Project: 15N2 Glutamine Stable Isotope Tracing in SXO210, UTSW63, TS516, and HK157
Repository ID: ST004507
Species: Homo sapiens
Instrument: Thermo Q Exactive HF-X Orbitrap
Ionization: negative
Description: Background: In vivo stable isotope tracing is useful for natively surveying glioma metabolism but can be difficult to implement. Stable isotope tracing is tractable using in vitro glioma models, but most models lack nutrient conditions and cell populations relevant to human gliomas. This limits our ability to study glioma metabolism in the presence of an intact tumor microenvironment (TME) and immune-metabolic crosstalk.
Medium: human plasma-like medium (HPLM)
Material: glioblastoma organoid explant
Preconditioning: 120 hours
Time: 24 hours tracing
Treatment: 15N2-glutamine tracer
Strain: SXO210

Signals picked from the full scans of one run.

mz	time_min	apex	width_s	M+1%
220.147	1.32	4.2e6	15	18
752.560	1.32	3.1e6	20	61
269.140	1.32	2.1e6	17	-
744.557	1.32	1.4e6	23	-
241.181	1.32	1.2e6	16	-
820.573	1.33	5.9e6	21	-
818.593	1.33	5.1e6	21	43
555.274	1.33	1.9e6	20	34
699.498	1.33	1.7e6	20	42
742.541	1.33	1.6e6	17	43
716.525	1.33	1.5e6	18	-
655.444	1.35	2.0e6	18	45
185.155	1.37	1.4e6	11	-
94.981	1.39	3.7e7	10	-
296.037	1.41	2.5e6	10	-
533.289	1.41	1.3e6	20	37
509.289	1.43	7.4e6	18	26
507.273	1.43	2.9e6	19	-
531.274	1.43	1.5e6	18	-
215.165	1.45	1.3e6	11	-
171.139	1.47	5.6e6	14	12
641.428	1.47	1.5e6	22	40
911.567	1.50	1.6e6	20	-
886.555	1.52	1.3e7	19	-
163.062	1.52	5.8e6	6	-
883.536	1.52	2.4e6	18	60
909.552	1.52	2.1e6	17	49
249.032	1.52	1.8e6	10	-
913.583	1.52	1.7e6	16	50
215.129	1.54	1.5e6	12	-
94.981	1.56	3.6e7	5	-
885.552	1.58	2.6e7	17	-
834.531	1.58	1.6e7	24	70
157.123	1.58	1.2e7	12	7
887.567	1.58	8.5e6	17	50
861.552	1.58	4.8e6	17	56
857.520	1.58	2.2e6	19	49
812.547	1.60	1.1e7	24	44
838.562	1.60	8.2e6	24	49
810.531	1.60	6.7e6	24	51
786.531	1.60	4.4e6	26	-
863.568	1.60	3.7e6	18	50
859.536	1.60	1.5e6	19	59
138.020	1.62	2.6e6	11	-
221.082	1.66	1.7e7	6	11
94.981	1.67	3.9e7	7	-
98.949	1.67	9.9e6	8	-
100.946	1.67	2.8e6	9	-
187.134	1.67	1.7e6	11	12
788.546	1.71	2.1e7	26	46
787.534	1.71	1.9e6	26	-
143.108	1.73	4.8e6	10	7
281.249	1.77	7.4e6	20	-
76.970	1.77	6.7e6	14	-
192.049	1.77	4.6e6	3	-
114.936	1.77	2.0e6	11	-
112.986	1.79	2.2e6	9	-
213.964	1.84	2.2e7	7	6
137.941	1.84	1.0e7	84	-
192.049	1.86	3.4e7	10	10
289.102	1.86	7.4e6	10	14
333.092	1.88	2.2e7	10	17
185.028	1.88	4.0e6	7	8
246.040	1.88	3.9e6	7	7
94.981	1.92	4.8e7	17	-
165.019	1.92	3.3e7	30	-
135.945	1.92	2.7e7	14	-
76.970	1.92	7.0e6	12	-
114.936	1.92	3.1e6	10	-
115.077	1.92	2.6e6	26	7
175.098	1.92	2.5e6	10	7
159.066	1.92	1.5e6	14	-
207.012	1.94	5.9e7	8	10
171.103	1.94	4.1e6	14	11
145.087	1.96	3.3e6	7	8
135.945	2.00	2.2e7	7	-
129.056	2.00	1.1e7	14	6
180.034	2.05	3.6e6	11	-
179.038	2.05	1.9e6	10	-
137.024	2.05	1.8e6	10	-
135.971	2.05	1.5e6	32	-
554.347	2.07	3.1e6	14	-
277.123	2.07	2.2e6	12	9
443.172	2.07	1.4e6	12	24
248.080	2.09	1.7e7	12	26
464.315	2.09	7.5e6	14	22
255.088	2.09	2.1e6	12	26
249.078	2.09	1.3e6	14	24
242.177	2.11	1.8e7	6	13
500.279	2.11	2.2e6	14	-
556.327	2.11	2.0e6	15	32
462.300	2.13	2.7e6	12	26
409.237	2.13	1.8e6	17	23
480.310	2.15	5.1e6	15	29
241.072	2.15	1.7e6	12	22
478.295	2.17	2.1e6	13	24
436.284	2.19	1.9e6	11	20
94.981	2.20	5.2e7	8	-
165.019	2.20	2.9e7	17	-
135.945	2.20	2.6e7	5	-
